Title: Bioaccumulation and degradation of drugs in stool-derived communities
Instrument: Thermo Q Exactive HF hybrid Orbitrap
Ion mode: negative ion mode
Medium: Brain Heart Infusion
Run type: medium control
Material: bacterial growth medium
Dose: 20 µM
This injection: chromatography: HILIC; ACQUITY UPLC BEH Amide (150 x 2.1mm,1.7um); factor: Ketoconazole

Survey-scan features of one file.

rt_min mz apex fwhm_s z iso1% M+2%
0.83 328.157 3.4e5 4 1 32 -
0.83 232.028 3.1e5 3 - - -
0.83 132.867 2.4e5 7 - - -
0.83 218.997 2.3e5 3 - - -
0.83 196.097 2.2e5 6 - - -
0.83 179.034 2.0e5 5 - - -
0.83 333.018 2.0e5 5 - - -
0.83 131.045 1.9e5 3 - - -
0.83 154.087 1.7e5 4 - - -
0.83 155.001 1.6e5 2 - - -
0.83 415.168 1.5e5 4 - - -
0.83 172.991 1.5e5 4 - - -
0.83 281.115 1.5e5 8 - - -
0.83 311.125 1.5e5 6 - - -
0.83 646.311 1.3e5 3 - - -
0.84 229.119 1.4e6 8 1 14 -
0.84 115.039 1.3e6 6 - - -
0.84 342.204 1.2e6 5 1 23 -
0.84 151.006 9.1e5 5 - - -
0.84 283.130 7.4e5 7 1 19 -
0.84 389.052 6.5e5 7 1 13 -
0.84 112.016 6.3e5 4 - - -
0.84 246.991 4.9e5 2 - - -
0.84 424.225 4.6e5 2 - - -
0.84 256.950 4.4e5 4 - - -
0.84 217.065 3.3e5 3 - - -
0.84 271.167 3.2e5 3 - - -
0.84 325.141 2.8e5 13 - - -
0.84 149.024 2.7e5 5 - - -
0.84 183.067 2.3e5 2 - - -
0.84 230.067 2.2e5 2 - - -
0.84 282.019 2.2e5 2 - - -
0.84 274.130 2.1e5 9 - - -
0.84 72.775 2.1e5 3 - - -
0.84 183.030 1.9e5 4 - - -
0.84 79.956 1.8e5 6 - - -
0.84 72.774 1.7e5 4 - - -
0.84 233.093 1.6e5 5 - - -
0.84 295.864 1.6e5 2 - - -
0.84 391.024 1.6e5 4 - - -
0.84 456.195 1.6e5 4 - - -
0.84 228.087 1.5e5 6 - - -
0.84 166.982 1.5e5 6 - - -
0.84 302.144 1.5e5 5 - - -
0.84 252.037 1.4e5 5 - - -
0.84 239.104 1.3e5 9 - - -
0.84 275.125 1.3e5 2 - - -
0.84 263.035 1.3e5 5 - - -
0.84 231.077 1.1e6 5 1 22 -
0.84 254.067 7.2e5 3 - - -
0.84 182.045 6.7e5 7 - - -
0.84 194.996 6.0e5 7 - - -
0.84 173.062 3.9e5 5 - - -
0.84 200.056 3.5e5 3 - - -
0.84 226.018 2.9e5 9 - - -
0.84 247.109 2.5e5 3 - - -
0.84 467.081 2.2e5 3 - - -
0.84 215.053 1.8e5 2 - - -
0.84 487.144 1.7e5 3 - - -
0.84 321.110 1.6e5 6 - - -
0.84 446.292 1.6e5 5 - - -
0.84 297.109 1.6e5 7 - - -
0.84 444.156 1.5e5 3 - - -
0.84 156.996 1.5e5 6 - - -
0.84 335.127 1.4e5 4 - - -
0.84 133.991 1.3e5 5 - - -
0.85 425.173 6.6e5 3 - - -
0.85 288.109 4.3e5 7 - - -
0.85 186.077 4.1e5 11 - - -
0.85 215.067 3.7e5 4 - - -
0.85 334.056 2.6e5 5 - - -
0.85 246.044 2.2e5 5 - - -
0.85 135.010 2.1e5 5 - - -
0.85 239.997 2.1e5 5 - - -
0.85 432.145 2.0e5 3 - - -
0.85 304.048 2.0e5 5 - - -
0.85 290.107 2.0e5 5 - - -
0.85 315.922 1.8e5 7 - - -
0.85 119.036 1.7e5 3 - - -
0.85 359.078 1.5e5 4 - - -
0.85 185.045 1.3e5 5 - - -
0.86 134.046 8.0e5 6 - - -
0.86 257.067 4.7e5 7 - - -
0.86 262.097 3.8e5 5 - - -
0.86 182.028 3.6e5 9 - - -
0.86 303.099 3.1e5 6 - - -
0.86 304.079 2.9e5 6 - - -
0.86 199.072 2.0e5 7 - - -
0.86 412.083 1.9e5 3 - - -
0.86 188.073 1.4e5 2 - - -
0.86 111.008 1.4e5 5 - - -
0.86 162.982 1.3e5 17 - - -
0.86 325.120 1.1e6 6 1 21 -
0.86 296.082 4.3e5 5 - - -
0.86 75.008 2.9e5 10 - - -
0.86 237.088 1.9e5 3 - - -
0.86 173.926 1.8e5 5 - - -
0.86 89.004 1.6e5 4 - - -
0.86 165.989 1.6e5 6 - - -
0.86 361.096 1.4e5 5 - - -
0.86 181.069 1.4e5 13 - - -
0.87 332.059 7.2e5 5 - - -
0.87 272.125 6.8e5 6 - - -
0.87 253.083 4.2e5 5 - - -
0.87 601.159 2.0e5 4 - - -
0.87 567.247 1.9e5 3 - - -
0.87 308.081 1.3e5 5 - - -
0.88 114.019 6.1e5 7 - - -
0.88 129.019 3.6e5 6 - - -
0.88 279.057 2.9e5 6 - - -
0.88 432.181 1.6e5 5 - - -
0.88 160.935 1.4e5 4 - - -
0.88 105.016 1.3e5 3 - - -
0.89 538.209 6.2e5 4 - - -
0.89 386.194 1.6e5 5 - - -
0.89 241.083 1.3e6 5 1 15 23
0.89 468.247 1.2e6 4 1 25 -
0.89 272.104 1.0e6 6 1 18 -
0.89 355.076 3.2e5 4 - - -
0.89 143.045 2.4e5 5 - - -
0.89 468.196 1.5e5 2 - - -
0.90 169.061 9.7e5 5 - - -
0.90 341.044 8.9e5 4 1 13 -
0.90 483.212 8.6e5 4 1 22 -
0.90 80.964 2.4e5 3 - - -
0.90 596.331 2.0e5 4 - - -
0.90 502.231 1.8e5 3 - - -
0.90 779.294 1.8e5 3 - - -
0.90 325.045 1.5e5 4 - - -
0.90 273.129 1.3e5 4 - - -
0.91 277.060 9.2e5 6 1 14 -
0.91 318.110 8.1e5 7 - - -
0.91 514.231 5.2e5 4 1 29 -
0.91 242.117 3.9e5 5 - - -
0.91 127.039 3.3e5 9 - - -
0.91 301.083 2.7e5 4 - - -
0.91 168.066 2.5e5 8 - - -
0.91 309.109 1.2e6 6 1 15 -
0.91 286.141 9.7e5 5 - - -
0.91 143.034 7.7e5 5 - - -
0.91 219.077 7.6e5 5 - - -
0.91 287.125 5.3e5 26 - - -
0.91 197.129 4.9e5 5 - - -
0.91 248.078 4.0e5 3 - - -
0.91 142.050 3.9e5 12 - - -
0.91 204.088 2.9e5 3 - - -
0.91 181.017 2.1e5 3 - - -
0.91 537.166 1.9e5 4 - - -
0.91 112.040 1.6e5 5 - - -
0.91 271.021 1.4e5 2 - - -
0.91 213.015 1.3e5 3 - - -
0.92 260.104 1.3e6 6 1 17 -
0.92 180.066 1.3e6 15 - - -
0.92 275.104 1.3e6 5 - - -
0.92 505.230 9.3e5 4 1 32 -
0.92 158.045 9.2e5 10 - - -
0.92 482.262 8.9e5 5 - - -
0.92 60.280 5.6e5 5 - - -
0.92 263.104 5.6e5 6 - - -
0.92 60.279 5.4e5 5 - - -
0.92 140.035 4.7e5 9 - - -
0.92 277.096 4.3e5 6 - - -
0.92 247.099 4.3e5 4 - - -
0.92 171.946 4.3e5 3 - - -
0.92 114.055 3.5e5 11 - - -
0.92 181.098 3.3e5 5 - - -
0.92 477.246 2.6e5 3 - - -
0.92 517.231 2.6e5 3 - - -
0.92 206.012 2.1e5 5 - - -
0.92 147.058 2.0e5 2 - - -
0.92 99.044 2.0e5 5 - - -
0.92 230.067 1.9e5 3 - - -
0.92 170.082 1.7e5 2 - - -
0.92 175.024 1.6e5 4 - - -
0.92 285.029 1.3e5 3 - - -
0.93 198.077 1.5e6 5 - - -
0.93 186.040 1.3e6 5 - - -
0.93 331.115 1.3e6 2 1 17 -
0.93 202.072 9.8e5 6 - - -
0.93 190.076 8.5e5 4 - - -
0.93 159.029 6.4e5 7 - - -
0.93 271.096 6.4e5 4 - - -
0.93 79.956 4.1e5 5 - - -
0.93 127.000 3.3e5 6 - - -
0.93 273.092 3.2e5 3 - - -
0.93 269.115 2.9e5 6 - - -
0.93 213.124 2.8e5 4 - - -
0.93 386.157 2.8e5 7 - - -
0.93 264.037 2.4e5 3 - - -
0.93 169.098 2.2e5 5 - - -
0.93 271.040 2.0e5 3 - - -
0.93 260.060 1.9e5 3 - - -
0.93 208.010 1.8e5 3 - - -
0.93 273.055 1.7e5 2 - - -
0.93 444.199 1.5e5 3 - - -
0.93 124.027 1.5e5 3 - - -
0.93 205.017 1.5e5 4 - - -
0.93 321.018 1.5e5 7 - - -
0.93 242.175 1.4e5 2 - - -
0.93 331.151 1.4e6 3 - - -
0.93 61.987 1.4e6 6 - - -
0.93 245.984 6.9e5 4 - - -
0.93 157.011 4.6e5 5 - - -
0.93 198.023 3.7e5 4 - - -
0.93 362.136 3.5e5 2 - - -
0.93 226.995 2.6e5 4 - - -
0.93 223.109 2.1e5 4 - - -
0.93 392.177 2.1e5 3 - - -
0.93 144.959 2.1e5 4 - - -
0.93 279.018 1.8e5 6 - - -
0.94 316.151 5.1e5 4 - - -
0.94 385.071 5.0e5 3 - - -
0.94 231.967 3.0e5 2 - - -
0.94 172.007 2.4e5 5 - - -
0.94 133.013 2.1e5 3 - - -
0.94 205.072 1.5e5 2 - - -
0.94 212.056 1.5e5 2 - - -
0.95 232.975 1.3e6 3 - - -
0.95 353.135 1.3e6 4 - - -
0.95 181.050 1.1e6 5 - - -
0.95 156.030 8.3e5 3 - - -
0.95 460.230 7.1e5 3 - - -
0.95 363.141 5.5e5 3 - - -
0.95 128.071 4.9e5 7 - - -
0.95 350.136 4.4e5 2 - - -
0.95 230.103 4.0e5 5 - - -
0.95 278.981 4.0e5 3 - - -
0.95 114.024 3.1e5 5 - - -
0.95 276.055 2.9e5 9 - - -
0.95 201.088 2.5e5 2 - - -
0.95 155.034 2.5e5 6 - - -
0.95 79.956 2.1e5 5 - - -
0.95 199.080 1.6e5 4 - - -
0.95 115.020 1.3e6 5 - - -
0.95 179.056 1.3e6 4 - - -
0.95 201.038 1.2e6 3 - - -
0.95 87.008 1.1e6 4 - - -
0.95 135.026 4.5e5 8 - - -
0.95 256.077 3.8e5 5 - - -
0.95 415.220 3.7e5 4 - - -
0.95 259.001 3.1e5 3 - - -
0.95 161.026 2.1e5 3 - - -
0.96 208.992 1.4e6 5 - - -
0.96 330.167 1.3e6 4 - - -
0.96 366.177 1.2e6 3 - - -
0.96 281.099 1.2e6 3 - - -
0.96 172.061 1.1e6 9 - - -
0.96 186.045 1.1e6 6 - - -
0.96 316.121 1.1e6 4 - - -
0.96 308.135 7.3e5 2 - - -
0.96 160.061 6.4e5 4 - - -
0.96 263.125 6.2e5 4 - - -
0.96 244.968 6.1e5 4 - - -
0.96 99.925 5.7e5 7 - - -
0.96 245.085 5.0e5 7 - - -
0.96 323.007 5.0e5 3 - - -
0.96 302.065 4.4e5 3 - - -
0.96 229.952 3.9e5 3 - - -
0.96 299.080 3.5e5 8 - - -
0.96 315.125 3.5e5 3 - - -
0.96 232.028 3.0e5 9 - - -
0.96 209.000 3.0e5 3 - - -
0.97 173.045 1.5e6 10 - - -
0.97 254.080 1.2e6 5 - - -
0.97 89.260 8.7e5 2 - - -
0.97 94.994 8.3e5 5 - - -
0.97 144.991 7.6e5 7 - - -
0.97 88.788 7.3e5 2 - - -
0.97 332.096 7.3e5 3 - - -
0.97 71.013 4.4e5 5 - - -
0.97 92.995 3.3e5 5 - - -
0.97 318.137 3.1e5 4 - - -
0.97 241.974 3.1e5 4 - - -
0.97 258.008 2.9e5 7 - - -
0.97 321.167 2.9e5 2 - - -
0.97 255.026 2.8e5 5 - - -
0.97 395.149 2.5e5 5 - - -
0.97 364.152 1.9e5 3 - - -
0.97 354.204 1.3e6 15 - - -
0.97 392.204 6.9e5 5 - - -
0.97 290.034 6.7e5 5 - - -
0.97 358.112 3.5e5 2 - - -
0.97 226.108 2.9e5 12 - - -
0.97 408.168 2.9e5 3 - - -
0.97 170.082 2.2e5 2 - - -
0.98 229.033 7.9e5 3 - - -
0.98 152.986 4.2e5 8 - - -
0.98 313.102 2.4e5 6 - - -
0.99 260.970 1.2e6 5 - - -
0.99 257.947 6.0e5 7 - - -
0.99 165.022 5.8e5 14 - - -
0.99 176.997 4.3e5 7 - - -
0.99 265.093 3.2e5 5 - - -
0.99 128.996 2.9e5 4 - - -
0.99 72.992 2.6e5 10 - - -
0.99 305.023 2.5e5 7 - - -
1.00 98.024 7.5e5 4 - - -
1.00 260.024 4.4e5 5 - - -
1.00 269.034 3.1e5 12 - - -
1.00 355.207 2.8e5 13 - - -
1.00 182.118 2.8e5 12 - - -
1.00 291.008 2.7e5 9 - - -
1.01 117.375 1.3e6 5 - - -
1.01 116.664 1.2e6 5 - - -
1.01 345.039 3.2e5 4 - - -
1.01 298.177 2.5e5 15 - - -
1.01 191.014 2.3e5 8 - - -
1.02 347.194 7.1e5 5 - - -
1.02 390.180 4.3e5 14 - - -
1.02 472.230 6.0e5 4 - - -
1.02 209.069 5.1e5 4 - - -
1.02 273.002 4.4e5 6 - - -
1.02 502.289 3.6e5 4 - - -
1.02 103.039 2.6e5 6 - - -
1.02 346.162 2.3e5 3 - - -
1.03 235.046 6.3e5 5 - - -
1.03 220.065 5.4e5 13 - - -
1.03 100.011 5.3e5 6 - - -
1.03 236.088 4.5e5 6 - - -
1.03 273.017 4.1e5 6 - - -
1.03 449.204 3.5e5 3 - - -
1.03 112.963 3.3e5 12 - - -
1.03 263.044 3.0e5 5 - - -
1.03 350.139 3.0e5 3 - - -
1.03 410.249 2.9e5 11 - - -
1.04 274.120 3.9e5 4 - - -
1.04 446.214 2.7e5 5 - - -
1.04 383.113 2.3e5 3 - - -
1.04 344.155 2.3e5 6 - - -
1.05 409.246 1.1e6 17 - - -
1.05 345.094 4.9e5 5 - - -
1.05 271.963 4.2e5 6 - - -
1.05 341.088 3.6e5 9 - - -
1.05 130.992 2.3e5 6 - - -
1.05 200.092 2.2e5 6 - - -
1.05 355.020 1.6e5 5 - - -
1.06 501.200 4.8e5 4 - - -
1.06 122.975 3.3e5 11 - - -
1.06 287.086 2.6e5 4 - - -
1.06 80.964 2.4e5 5 - - -
1.06 353.024 1.8e5 5 - - -
1.06 128.931 7.3e5 7 - - -
1.06 426.244 2.7e5 13 - - -
1.06 458.215 2.4e5 4 - - -
1.06 240.017 2.3e5 6 - - -
1.06 233.154 2.3e5 9 - - -
1.06 186.077 2.3e5 10 - - -
1.07 226.072 1.3e6 7 1 13 -
1.07 68.995 1.3e6 30 - - -
1.07 399.189 1.1e6 3 1 21 -
1.07 231.012 6.8e5 8 - - -
1.07 152.035 6.8e5 6 - - -
1.07 215.103 6.6e5 8 - - -
1.07 165.066 4.8e5 5 - - -
1.07 273.073 4.7e5 6 - - -
1.07 209.004 4.2e5 3 - - -
1.07 315.120 4.2e5 5 - - -
1.07 397.034 4.2e5 4 - - -
1.07 365.097 4.0e5 4 - - -
1.07 227.067 3.7e5 6 - - -
1.07 128.996 2.7e5 9 - - -
1.07 179.997 2.5e5 3 - - -
1.07 233.084 2.3e5 3 - - -
1.07 535.187 2.0e5 3 - - -
1.07 356.048 1.9e5 4 - - -
1.07 263.104 1.8e5 4 - - -
1.07 466.230 1.8e5 2 - - -
1.07 137.035 1.5e5 9 - - -
1.07 325.141 1.5e5 13 - - -
1.07 281.124 1.3e5 5 - - -
1.08 343.151 1.3e6 8 - - -
1.08 194.988 2.0e5 7 - - -
1.08 428.167 2.0e5 5 - - -
1.08 162.982 2.0e5 4 - - -
1.08 214.072 2.0e5 7 - - -
1.08 104.034 1.8e5 9 - - -
1.08 412.022 1.4e5 3 - - -
1.08 92.006 1.3e5 4 - - -
1.08 470.172 5.0e5 4 - - -
1.08 433.176 2.6e5 5 - - -
1.08 473.166 2.3e5 3 - - -
1.08 111.008 1.8e5 3 - - -
1.08 439.256 1.4e5 9 - - -
1.09 244.076 1.4e6 6 - - -
1.09 425.241 1.2e6 11 - - -
1.09 212.104 7.5e5 7 - - -
1.09 181.098 6.9e5 4 - - -
1.09 226.085 5.2e5 5 - - -
1.09 325.013 3.7e5 5 - - -
1.09 293.076 3.0e5 5 - - -
1.09 261.065 2.8e5 4 - - -
1.09 323.014 2.5e5 6 - - -
1.09 162.839 2.4e5 8 - - -
1.09 566.284 2.4e5 5 - - -
1.09 305.023 2.3e5 4 - - -
1.09 193.995 2.2e5 7 - - -
1.09 153.066 1.9e5 4 - - -
1.09 64.769 1.4e5 5 - - -
1.09 438.200 1.3e5 3 - - -
1.09 129.038 1.3e5 6 - - -
